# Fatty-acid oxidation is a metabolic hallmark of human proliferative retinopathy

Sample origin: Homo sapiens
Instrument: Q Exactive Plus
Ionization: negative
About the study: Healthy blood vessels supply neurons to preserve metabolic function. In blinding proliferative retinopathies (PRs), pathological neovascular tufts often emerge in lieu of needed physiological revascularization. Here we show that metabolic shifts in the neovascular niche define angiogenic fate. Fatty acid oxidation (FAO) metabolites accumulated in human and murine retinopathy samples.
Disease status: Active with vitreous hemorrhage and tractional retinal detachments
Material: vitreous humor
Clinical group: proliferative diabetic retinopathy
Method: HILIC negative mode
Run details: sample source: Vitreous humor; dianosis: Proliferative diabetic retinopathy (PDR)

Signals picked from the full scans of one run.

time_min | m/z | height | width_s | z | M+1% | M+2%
6.86 | 175.036 | 1.8e5 | 9 | - | - | -
6.87 | 108.996 | 1.0e6 | 4 | - | - | -
6.88 | 141.011 | 1.5e5 | 6 | - | - | -
6.88 | 99.006 | 8.0e5 | 7 | - | - | -
6.89 | 115.004 | 4.4e5 | 2 | - | - | -
6.89 | 175.050 | 1.5e5 | 8 | - | - | -
6.92 | 108.996 | 9.2e5 | 1 | - | - | -
6.92 | 175.036 | 1.8e5 | 4 | - | - | -
6.92 | 141.011 | 1.5e5 | 6 | - | - | -
6.92 | 105.019 | 1.1e6 | 3 | - | - | -
6.94 | 119.017 | 4.5e5 | 12 | - | - | -
6.97 | 115.004 | 7.2e5 | 2 | - | - | -
6.97 | 135.030 | 3.5e5 | 12 | - | - | -
6.97 | 117.019 | 2.9e5 | 15 | - | - | -
6.97 | 175.036 | 1.6e5 | 6 | - | - | -
6.98 | 105.019 | 1.0e6 | 3 | - | - | -
6.98 | 188.057 | 7.9e5 | 5 | 1 | 9 | -
6.98 | 451.307 | 1.4e5 | 45 | - | - | -
6.98 | 172.951 | 1.8e5 | 10 | - | - | -
6.98 | 189.077 | 1.7e5 | 7 | - | - | -
6.98 | 599.381 | 1.7e5 | 84 | - | - | -
6.99 | 205.072 | 3.3e5 | 8 | - | - | -
6.99 | 141.011 | 1.4e5 | 7 | - | - | -
7.01 | 105.019 | 1.0e6 | 4 | - | - | -
7.01 | 108.996 | 9.9e5 | 5 | - | - | -
7.01 | 142.021 | 8.3e5 | 1 | - | - | -
7.02 | 119.017 | 4.4e5 | 2 | - | - | -
7.03 | 172.951 | 1.7e5 | 4 | - | - | -
7.04 | 187.061 | 2.1e5 | 7 | - | - | -
7.04 | 108.996 | 9.7e5 | 3 | - | - | -
7.04 | 99.006 | 6.9e5 | 1 | - | - | -
7.04 | 175.061 | 2.3e5 | 4 | - | - | -
7.04 | 172.966 | 2.1e5 | 67 | - | - | -
7.05 | 175.051 | 1.7e5 | 9 | - | - | -
7.05 | 172.964 | 1.8e5 | 13 | - | - | -
7.06 | 173.046 | 2.9e5 | 9 | - | - | -
7.06 | 175.051 | 1.6e5 | 3 | - | - | -
7.06 | 141.023 | 1.3e5 | 7 | - | - | -
7.07 | 115.004 | 1.0e6 | 3 | - | - | -
7.07 | 130.051 | 7.6e5 | 5 | 1 | 8 | -
7.07 | 187.098 | 4.9e5 | 7 | - | - | -
7.08 | 88.040 | 2.8e5 | 6 | - | - | -
7.08 | 243.160 | 1.6e5 | 9 | - | - | -
7.08 | 159.066 | 4.3e5 | 6 | - | - | -
7.08 | 114.020 | 2.4e5 | 5 | - | - | -
7.08 | 173.082 | 2.4e5 | 6 | - | - | -
7.08 | 156.030 | 1.5e5 | 5 | - | - | -
7.09 | 191.056 | 2.6e5 | 11 | - | - | -
7.09 | 162.049 | 1.8e5 | 5 | - | - | -
7.09 | 145.051 | 6.1e5 | 3 | - | - | -
7.09 | 175.037 | 1.3e5 | 3 | - | - | -
7.10 | 108.996 | 9.8e5 | 3 | - | - | -
7.10 | 131.035 | 6.9e5 | 2 | - | - | -
7.11 | 212.065 | 3.2e5 | 25 | - | - | -
7.11 | 99.045 | 2.8e5 | 4 | - | - | -
7.11 | 172.951 | 2.0e5 | 8 | - | - | -
7.11 | 105.019 | 1.0e6 | 5 | - | - | -
7.11 | 175.035 | 1.7e5 | 9 | - | - | -
7.11 | 254.020 | 1.6e5 | 6 | - | - | -
7.11 | 141.011 | 1.3e5 | 6 | - | - | -
7.12 | 145.051 | 8.4e5 | 6 | - | - | -
7.12 | 175.061 | 2.2e5 | 4 | - | - | -
7.12 | 119.017 | 4.3e5 | 8 | - | - | -
7.13 | 76.970 | 1.6e6 | 3 | - | - | -
7.13 | 147.030 | 3.9e5 | 2 | - | - | -
7.14 | 175.050 | 1.5e5 | 8 | - | - | -
7.14 | 141.023 | 1.4e5 | 13 | - | - | -
7.15 | 117.019 | 9.8e5 | 3 | - | - | -
7.15 | 108.996 | 9.3e5 | 1 | - | - | -
7.15 | 155.947 | 4.8e5 | 49 | - | - | -
7.15 | 115.004 | 1.2e6 | 4 | - | - | -
7.15 | 147.030 | 1.0e6 | 2 | - | - | -
7.15 | 142.999 | 1.8e5 | 10 | - | - | -
7.15 | 175.035 | 1.6e5 | 4 | - | - | -
7.16 | 108.996 | 1.0e6 | 4 | - | - | -
7.16 | 87.045 | 4.1e5 | 3 | - | - | -
7.16 | 172.951 | 2.0e5 | 6 | - | - | -
7.16 | 152.986 | 1.6e5 | 6 | - | - | -
7.17 | 113.024 | 1.4e5 | 8 | - | - | -
7.17 | 71.014 | 3.9e5 | 18 | - | - | -
7.19 | 147.030 | 1.6e6 | 3 | 1 | 7 | -
7.19 | 129.019 | 4.5e5 | 6 | - | - | -
7.19 | 175.051 | 1.6e5 | 11 | - | - | -
7.19 | 177.040 | 1.0e6 | 43 | - | - | -
7.20 | 73.029 | 1.4e6 | 2 | - | - | -
7.20 | 175.037 | 1.6e5 | 4 | - | - | -
7.20 | 130.087 | 1.8e5 | 87 | - | - | -
7.21 | 117.014 | 1.4e5 | 5 | - | - | -
7.22 | 133.014 | 5.9e5 | 1 | - | - | -
7.22 | 214.079 | 1.4e5 | 17 | - | - | -
7.24 | 99.009 | 1.6e6 | 3 | 1 | 6 | -
7.26 | 99.009 | 1.6e6 | 3 | 1 | 5 | -
7.26 | 425.292 | 3.7e5 | 229 | - | - | -
7.27 | 205.036 | 2.4e5 | 5 | - | - | -
7.28 | 108.996 | 1.0e6 | 2 | - | - | -
7.28 | 71.014 | 5.1e5 | 4 | - | - | -
7.28 | 172.951 | 1.8e5 | 9 | - | - | -
7.28 | 99.006 | 6.2e5 | 3 | - | - | -
7.28 | 134.018 | 5.9e5 | 2 | - | - | -
7.29 | 135.030 | 8.5e5 | 4 | - | - | -
7.30 | 108.996 | 9.1e5 | 2 | - | - | -
7.30 | 163.025 | 1.7e5 | 8 | - | - | -
7.31 | 156.991 | 1.2e6 | 8 | 1 | 6 | -
7.31 | 105.019 | 1.0e6 | 2 | - | - | -
7.31 | 135.030 | 1.0e6 | 3 | - | - | -
7.31 | 71.014 | 4.5e5 | 11 | - | - | -
7.31 | 112.040 | 7.7e5 | 2 | 1 | 9 | -
7.31 | 172.951 | 2.0e5 | 3 | - | - | -
7.32 | 134.018 | 1.0e6 | 2 | - | - | -
7.34 | 175.051 | 1.6e5 | 4 | - | - | -
7.35 | 112.040 | 1.0e6 | 4 | - | - | -
7.36 | 108.996 | 9.6e5 | 3 | - | - | -
7.36 | 190.018 | 2.8e5 | 6 | - | - | -
7.36 | 115.040 | 2.4e5 | 12 | - | - | -
7.36 | 172.950 | 2.3e5 | 4 | - | - | -
7.36 | 99.045 | 7.7e5 | 3 | 1 | 7 | -
7.37 | 175.051 | 1.5e5 | 3 | - | - | -
7.40 | 115.004 | 1.3e6 | 2 | - | - | -
7.40 | 142.999 | 1.6e5 | 6 | - | - | -
7.40 | 105.019 | 9.2e5 | 2 | - | - | -
7.40 | 156.991 | 9.6e5 | 42 | - | - | -
7.40 | 175.051 | 1.6e5 | 3 | - | - | -
7.41 | 115.004 | 1.3e6 | 1 | - | - | -
7.41 | 357.062 | 2.9e5 | 7 | - | - | -
7.41 | 172.951 | 2.0e5 | 8 | - | - | -
7.42 | 313.042 | 2.4e5 | 34 | - | - | -
7.42 | 175.036 | 1.6e5 | 9 | - | - | -
7.42 | 173.082 | 1.7e5 | 6 | - | - | -
7.43 | 103.004 | 4.6e5 | 2 | - | - | -
7.43 | 175.037 | 1.6e5 | 2 | - | - | -
7.44 | 108.996 | 1.0e6 | 1 | - | - | -
7.45 | 103.004 | 1.1e6 | 2 | - | - | -
7.46 | 175.036 | 1.7e5 | 6 | - | - | -
7.46 | 142.999 | 1.6e5 | 4 | - | - | -
7.46 | 119.017 | 4.2e5 | 7 | - | - | -
7.47 | 108.996 | 9.7e5 | 2 | - | - | -
7.47 | 87.045 | 7.4e5 | 2 | - | - | -
7.47 | 175.051 | 1.6e5 | 9 | - | - | -
7.47 | 117.019 | 1.2e6 | 2 | - | - | -
7.47 | 175.061 | 4.6e5 | 5 | - | - | -
7.47 | 212.089 | 1.4e5 | 12 | - | - | -
7.49 | 87.045 | 1.2e6 | 1 | - | - | -
7.49 | 73.029 | 8.3e5 | 2 | - | - | -
7.50 | 95.980 | 4.0e5 | 116 | - | - | -
7.50 | 117.019 | 1.5e6 | 5 | 1 | 6 | -
7.50 | 131.035 | 7.3e5 | 6 | 1 | 6 | -
7.50 | 168.981 | 2.9e5 | 5 | - | - | -
7.51 | 172.952 | 1.7e5 | 4 | - | - | -
7.52 | 87.045 | 1.4e6 | 3 | 1 | 4 | -
7.52 | 115.004 | 1.2e6 | 8 | 1 | 5 | -
7.53 | 108.996 | 9.6e5 | 7 | - | - | -
7.55 | 142.999 | 1.3e5 | 3 | - | - | -
7.55 | 172.950 | 2.3e5 | 11 | - | - | -
7.55 | 175.035 | 1.7e5 | 7 | - | - | -
7.57 | 175.050 | 1.5e5 | 16 | - | - | -
7.57 | 138.971 | 4.3e5 | 4 | - | - | -
7.58 | 115.004 | 1.3e6 | 9 | - | - | -
7.59 | 105.019 | 9.7e5 | 2 | - | - | -
7.59 | 129.019 | 5.0e5 | 3 | - | - | -
7.59 | 205.072 | 1.6e5 | 10 | - | - | -
7.59 | 142.999 | 1.7e5 | 4 | - | - | -
7.60 | 85.029 | 2.6e5 | 17 | - | - | -
7.61 | 103.004 | 5.5e5 | 7 | - | - | -
7.61 | 212.065 | 3.1e5 | 50 | - | - | -
7.61 | 129.019 | 7.1e5 | 5 | - | - | -
7.61 | 165.041 | 3.3e5 | 6 | - | - | -
7.61 | 172.951 | 2.3e5 | 9 | - | - | -
7.61 | 209.031 | 2.0e5 | 4 | - | - | -
7.62 | 171.007 | 2.7e5 | 4 | - | - | -
7.62 | 85.029 | 3.6e5 | 4 | - | - | -
7.62 | 342.062 | 1.3e5 | 7 | - | - | -
7.63 | 89.024 | 1.7e6 | 2 | - | - | -
7.64 | 105.019 | 1.1e6 | 2 | - | - | -
7.64 | 71.014 | 4.1e5 | 15 | - | - | -
7.64 | 172.966 | 2.4e5 | 32 | - | - | -
7.64 | 142.999 | 1.4e5 | 1 | - | - | -
7.66 | 105.019 | 9.5e5 | 1 | - | - | -
7.68 | 175.036 | 1.7e5 | 8 | - | - | -
7.68 | 142.999 | 1.5e5 | 3 | - | - | -
7.68 | 105.019 | 9.3e5 | 2 | - | - | -
7.68 | 157.051 | 1.6e5 | 5 | - | - | -
7.69 | 108.996 | 9.8e5 | 6 | - | - | -
7.69 | 95.980 | 4.4e5 | 15 | - | - | -
7.70 | 115.004 | 9.9e5 | 4 | - | - | -
7.70 | 89.024 | 1.7e6 | 2 | - | - | -
7.70 | 121.030 | 1.6e5 | 80 | - | - | -
7.71 | 105.019 | 8.8e5 | 2 | - | - | -
7.71 | 142.999 | 1.6e5 | 2 | - | - | -
7.71 | 142.021 | 5.3e5 | 2 | - | - | -
7.72 | 175.036 | 1.5e5 | 5 | - | - | -
7.72 | 105.019 | 9.4e5 | 2 | - | - | -
7.74 | 89.024 | 1.7e6 | 11 | 1 | 4 | -
7.75 | 175.035 | 1.4e5 | 10 | - | - | -
7.75 | 105.019 | 9.5e5 | 2 | - | - | -
7.76 | 88.988 | 6.4e5 | 1 | - | - | -
7.76 | 172.951 | 2.5e5 | 14 | - | - | -
7.77 | 101.024 | 4.6e5 | 3 | - | - | -
7.77 | 142.999 | 1.6e5 | 4 | - | - | -
7.78 | 108.996 | 1.2e6 | 2 | - | - | -
7.78 | 115.004 | 8.1e5 | 3 | - | - | -
7.78 | 127.077 | 4.6e5 | 6 | - | - | -
7.78 | 71.014 | 2.7e5 | 9 | - | - | -
7.78 | 165.041 | 1.8e5 | 4 | - | - | -
7.79 | 105.019 | 9.1e5 | 2 | - | - | -
7.79 | 145.014 | 6.6e5 | 3 | 1 | 4 | -
7.79 | 191.020 | 2.0e5 | 4 | - | - | -
7.80 | 178.963 | 4.2e5 | 5 | - | - | -
7.80 | 118.942 | 3.6e5 | 5 | - | - | -
7.80 | 97.959 | 2.5e5 | 4 | - | - | -
7.80 | 210.932 | 1.5e5 | 4 | - | - | -
7.80 | 235.954 | 1.4e5 | 6 | - | - | -
7.80 | 98.956 | 1.6e6 | 3 | - | - | -
7.80 | 145.014 | 6.8e5 | 3 | 1 | 4 | -
7.80 | 194.928 | 6.5e5 | 3 | - | - | -
7.80 | 95.980 | 4.9e5 | 18 | - | - | -
7.80 | 216.909 | 4.8e5 | 4 | - | - | -
7.80 | 143.035 | 4.1e5 | 5 | - | - | -
7.80 | 208.935 | 3.9e5 | 6 | - | - | -
7.80 | 196.062 | 3.6e5 | 5 | - | - | -
7.80 | 98.964 | 3.1e5 | 4 | - | - | -
7.80 | 252.915 | 2.4e5 | 2 | - | - | -
7.80 | 174.938 | 1.4e5 | 2 | - | - | -
7.81 | 101.024 | 6.3e5 | 5 | - | - | -
7.81 | 77.970 | 1.4e5 | 38 | - | - | -
7.81 | 200.945 | 2.0e5 | 7 | - | - | -
7.82 | 291.021 | 1.9e5 | 11 | - | - | -
7.82 | 105.019 | 8.5e5 | 1 | - | - | -
7.82 | 115.004 | 8.0e5 | 4 | - | - | -
7.82 | 119.017 | 4.5e5 | 27 | - | - | -
7.82 | 135.030 | 3.1e5 | 23 | - | - | -
7.82 | 187.061 | 2.0e5 | 4 | - | - | -
7.83 | 122.025 | 2.5e5 | 2 | - | - | -
7.83 | 99.009 | 1.3e5 | 18 | - | - | -
7.85 | 105.019 | 9.6e5 | 5 | - | - | -
7.85 | 166.015 | 3.5e5 | 5 | - | - | -
7.85 | 122.025 | 3.3e5 | 3 | - | - | -
7.85 | 175.051 | 1.5e5 | 6 | - | - | -
7.86 | 175.050 | 1.6e5 | 5 | - | - | -
7.86 | 172.951 | 2.6e5 | 5 | - | - | -
7.88 | 115.004 | 5.6e5 | 2 | - | - | -
7.91 | 416.270 | 1.7e5 | 42 | 1 | 14 | -
7.93 | 220.065 | 1.7e5 | 69 | - | - | -
7.93 | 212.066 | 3.1e5 | 36 | - | - | -
7.93 | 175.035 | 1.7e5 | 11 | - | - | -
7.95 | 142.999 | 1.4e5 | 5 | - | - | -
7.96 | 214.082 | 2.2e5 | 73 | - | - | -
7.96 | 89.024 | 1.7e6 | 4 | - | - | -
7.96 | 117.019 | 5.3e5 | 3 | - | - | -
7.96 | 105.019 | 9.7e5 | 5 | - | - | -
7.96 | 115.004 | 5.8e5 | 2 | - | - | -
7.96 | 121.030 | 2.1e5 | 14 | - | - | -
7.97 | 108.996 | 9.0e5 | 3 | - | - | -
7.97 | 254.982 | 8.6e5 | 5 | - | - | -
7.97 | 117.019 | 5.0e5 | 7 | - | - | -
7.97 | 493.318 | 3.4e5 | 42 | - | - | -
7.97 | 175.050 | 1.8e5 | 7 | - | - | -
7.99 | 175.051 | 1.7e5 | 12 | - | - | -
8.00 | 214.079 | 1.4e5 | 13 | - | - | -
8.01 | 115.004 | 5.4e5 | 2 | - | - | -
8.01 | 108.996 | 9.5e5 | 2 | - | - | -
8.02 | 105.019 | 9.9e5 | 5 | - | - | -
8.02 | 291.102 | 1.6e5 | 45 | - | - | -
8.03 | 390.255 | 2.3e5 | 45 | 1 | 21 | -
8.04 | 212.067 | 3.1e5 | 4 | - | - | -
8.04 | 172.951 | 3.0e5 | 13 | - | - | -
8.04 | 434.300 | 2.1e5 | 43 | - | - | -
8.04 | 286.105 | 1.3e5 | 4 | - | - | -
8.06 | 142.999 | 1.3e5 | 4 | - | - | -
8.06 | 459.312 | 1.3e5 | 30 | - | - | -
8.07 | 99.007 | 3.2e5 | 1 | - | - | -
8.07 | 212.065 | 3.3e5 | 19 | - | - | -
8.07 | 142.020 | 4.6e5 | 5 | - | - | -
8.07 | 175.036 | 1.6e5 | 5 | - | - | -
8.10 | 254.020 | 1.8e5 | 19 | - | - | -
8.10 | 212.083 | 2.4e5 | 7 | - | - | -
8.11 | 172.950 | 2.6e5 | 7 | - | - | -
8.12 | 95.980 | 5.2e5 | 12 | - | - | -
8.12 | 172.952 | 2.4e5 | 3 | - | - | -
8.13 | 121.030 | 5.4e5 | 3 | - | - | -
8.14 | 89.024 | 1.6e6 | 5 | - | - | -
8.14 | 175.051 | 1.7e5 | 10 | - | - | -
8.15 | 142.020 | 4.7e5 | 5 | - | - | -
8.17 | 105.019 | 9.3e5 | 2 | - | - | -
8.17 | 108.996 | 9.2e5 | 3 | - | - | -
8.17 | 73.029 | 1.5e5 | 23 | - | - | -
8.18 | 514.303 | 2.5e5 | 62 | - | - | -
8.20 | 166.023 | 4.2e5 | 6 | - | - | -
8.21 | 212.065 | 3.0e5 | 27 | - | - | -
8.21 | 108.996 | 9.2e5 | 6 | - | - | -
8.21 | 172.950 | 2.9e5 | 10 | - | - | -
8.21 | 175.036 | 1.6e5 | 11 | - | - | -
8.23 | 117.019 | 4.1e5 | 3 | - | - | -
8.23 | 119.017 | 4.2e5 | 10 | - | - | -
8.24 | 105.019 | 8.6e5 | 2 | - | - | -
8.24 | 172.952 | 2.7e5 | 7 | - | - | -
8.28 | 135.045 | 2.4e5 | 8 | - | - | -
8.28 | 71.014 | 1.6e5 | 3 | - | - | -
8.28 | 108.996 | 9.2e5 | 3 | - | - | -
8.28 | 179.035 | 5.8e5 | 7 | - | - | -
8.29 | 121.030 | 1.0e6 | 3 | - | - | -
8.30 | 212.067 | 2.7e5 | 20 | - | - | -
8.31 | 112.937 | 3.8e5 | 2 | - | - | -
8.31 | 172.952 | 2.4e5 | 1 | - | - | -
8.31 | 105.019 | 8.2e5 | 2 | - | - | -
8.32 | 254.982 | 4.6e5 | 6 | 1 | 5 | -
8.33 | 105.019 | 9.0e5 | 7 | - | - | -
8.33 | 175.036 | 1.4e5 | 7 | - | - | -
8.33 | 89.024 | 1.6e6 | 3 | - | - | -
8.33 | 112.937 | 7.5e5 | 2 | - | - | -
8.34 | 175.035 | 1.5e5 | 4 | - | - | -
8.35 | 115.004 | 4.5e5 | 4 | - | - | -
8.35 | 172.952 | 2.5e5 | 2 | - | - | -
8.37 | 108.996 | 8.8e5 | 4 | - | - | -
8.37 | 175.051 | 1.6e5 | 8 | - | - | -
8.37 | 255.017 | 1.5e5 | 65 | - | - | -
8.40 | 89.024 | 1.6e6 | 4 | - | - | -
8.42 | 173.961 | 1.3e5 | 4 | - | - | -
8.42 | 108.996 | 8.0e5 | 2 | - | - | -
8.42 | 119.017 | 4.3e5 | 6 | - | - | -
8.42 | 172.951 | 2.9e5 | 7 | - | - | -
8.44 | 108.996 | 8.7e5 | 5 | - | - | -
8.44 | 472.163 | 7.1e5 | 8 | 1 | 19 | -
8.46 | 116.929 | 5.0e5 | 11 | - | - | -
8.47 | 95.980 | 5.0e5 | 6 | - | - | -
8.47 | 172.951 | 3.0e5 | 6 | - | - | -
8.48 | 172.952 | 2.9e5 | 2 | - | - | -
8.48 | 175.037 | 1.4e5 | 4 | - | - | -
8.49 | 108.996 | 8.0e5 | 3 | - | - | -
8.49 | 214.082 | 1.9e5 | 63 | - | - | -
8.49 | 108.996 | 7.5e5 | 1 | - | - | -
8.50 | 105.019 | 8.9e5 | 2 | 1 | 5 | -
8.51 | 119.017 | 4.1e5 | 9 | - | - | -
8.52 | 105.019 | 8.6e5 | 2 | - | - | -
8.53 | 313.042 | 2.5e5 | 96 | - | - | -
8.53 | 175.035 | 1.6e5 | 12 | - | - | -
8.53 | 175.051 | 1.6e5 | 8 | - | - | -
8.54 | 142.999 | 1.5e5 | 16 | - | - | -
8.54 | 105.019 | 8.9e5 | 1 | - | - | -
8.55 | 89.024 | 1.5e6 | 2 | - | - | -
8.55 | 165.019 | 5.7e5 | 21 | - | - | -
8.55 | 115.004 | 4.6e5 | 21 | - | - | -
8.55 | 117.019 | 4.2e5 | 7 | - | - | -
8.55 | 172.951 | 3.7e5 | 6 | - | - | -
8.56 | 178.973 | 1.7e5 | 6 | - | - | -
8.56 | 174.947 | 7.8e5 | 3 | - | - | -
8.57 | 89.024 | 1.6e6 | 2 | - | - | -
8.57 | 173.009 | 1.6e6 | 28 | - | - | -
8.57 | 105.019 | 9.5e5 | 3 | - | - | -
8.57 | 78.959 | 6.9e5 | 7 | - | - | -
8.57 | 172.950 | 3.2e5 | 6 | - | - | -
8.57 | 133.014 | 1.8e5 | 33 | - | - | -
8.59 | 174.947 | 7.2e5 | 4 | - | - | -
8.59 | 175.035 | 1.6e5 | 5 | - | - | -
8.59 | 108.996 | 8.0e5 | 2 | - | - | -
8.59 | 121.030 | 4.0e5 | 17 | - | - | -
8.59 | 173.962 | 1.4e5 | 4 | - | - | -
8.61 | 105.019 | 8.7e5 | 3 | - | - | -
8.61 | 116.929 | 6.6e5 | 8 | - | - | -
8.61 | 175.051 | 1.5e5 | 11 | - | - | -
8.62 | 96.970 | 1.4e6 | 1 | - | - | -
8.62 | 77.970 | 1.4e5 | 15 | - | - | -
8.63 | 105.019 | 1.0e6 | 4 | - | - | -
8.63 | 177.040 | 7.7e5 | 50 | - | - | -
8.63 | 136.991 | 3.4e5 | 116 | - | - | -
8.63 | 175.036 | 1.5e5 | 6 | - | - | -
8.63 | 135.030 | 2.1e5 | 60 | - | - | -
8.63 | 73.029 | 1.5e5 | 51 | - | - | -
8.64 | 89.024 | 1.4e6 | 2 | - | - | -
8.67 | 116.929 | 7.7e5 | 7 | - | - | -
8.68 | 108.996 | 6.0e5 | 1 | - | - | -
8.68 | 117.019 | 4.2e5 | 7 | - | - | -
8.69 | 253.021 | 1.6e6 | 97 | 1 | 4 | -
8.69 | 156.001 | 1.7e5 | 79 | - | - | -
8.69 | 175.035 | 1.5e5 | 7 | - | - | -
8.70 | 172.952 | 2.8e5 | 4 | - | - | -
8.71 | 108.996 | 8.0e5 | 5 | - | - | -
8.73 | 95.980 | 5.2e5 | 25 | - | - | -
8.73 | 172.952 | 3.2e5 | 3 | - | - | -
8.74 | 173.009 | 1.4e6 | 17 | - | - | -
8.74 | 156.944 | 5.3e5 | 95 | - | - | -
8.74 | 172.950 | 3.4e5 | 12 | - | - | -
8.74 | 175.050 | 1.4e5 | 9 | - | - | -
8.77 | 77.970 | 1.4e5 | 44 | - | - | -
8.77 | 173.962 | 1.3e5 | 12 | - | - | -
8.78 | 116.929 | 8.8e5 | 3 | - | - | -
8.79 | 176.043 | 1.1e6 | 48 | - | - | -
8.79 | 117.019 | 4.4e5 | 6 | - | - | -
8.79 | 172.951 | 3.4e5 | 3 | - | - | -
8.79 | 212.066 | 2.8e5 | 10 | - | - | -
8.79 | 116.072 | 1.9e5 | 76 | - | - | -
8.79 | 175.036 | 1.7e5 | 6 | - | - | -
8.79 | 105.019 | 8.6e5 | 8 | - | - | -
8.79 | 175.037 | 1.4e5 | 3 | - | - | -
8.80 | 172.964 | 3.4e5 | 2 | - | - | -
8.80 | 175.051 | 1.4e5 | 8 | - | - | -
8.80 | 108.996 | 8.1e5 | 2 | - | - | -
8.81 | 127.001 | 1.8e5 | 41 | - | - | -
8.82 | 121.030 | 2.7e5 | 3 | - | - | -
8.83 | 142.020 | 3.5e5 | 5 | - | - | -
8.83 | 172.952 | 3.3e5 | 3 | - | - | -
